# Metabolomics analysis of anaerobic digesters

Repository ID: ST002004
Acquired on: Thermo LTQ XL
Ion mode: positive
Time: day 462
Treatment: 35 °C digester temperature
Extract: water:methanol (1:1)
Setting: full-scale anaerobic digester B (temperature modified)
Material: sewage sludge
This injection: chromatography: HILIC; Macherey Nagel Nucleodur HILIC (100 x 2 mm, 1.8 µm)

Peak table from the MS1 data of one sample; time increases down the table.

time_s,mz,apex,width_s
7,96.922,8.9e3,7
11,112.895,1.8e4,17
11,104.992,1.3e4,12
12,114.091,1.4e4,20
13,60.044,3.7e5,7
16,111.066,2.2e4,8
17,325.073,1.6e4,17
17,105.042,1.3e4,22
18,59.060,4.0e5,5
18,88.075,3.2e5,13
19,166.974,1.6e4,5
20,164.110,2.1e5,13
20,83.060,2.3e4,43
21,96.922,1.1e4,7
22,59.060,3.2e5,8
22,286.122,1.2e4,13
22,286.108,1.1e4,18
23,268.097,1.6e4,6
23,403.110,9.3e3,3
23,260.933,4.5e4,13
23,277.960,1.7e4,13
24,330.209,3.8e5,6
24,344.225,3.6e5,6
24,358.241,1.2e5,8
24,316.194,5.5e4,8
24,269.102,1.1e4,14
24,365.154,1.0e4,16
25,268.103,2.1e5,11
26,351.139,1.1e4,12
26,270.099,8.9e3,10
26,81.044,7.6e3,21
27,576.464,4.0e4,7
27,590.480,3.5e4,6
27,604.495,1.6e4,7
28,60.044,3.8e5,5
28,646.507,8.4e3,5
29,620.491,5.3e4,5
29,634.507,5.1e4,6
29,269.106,1.8e4,10
29,606.475,1.2e4,4
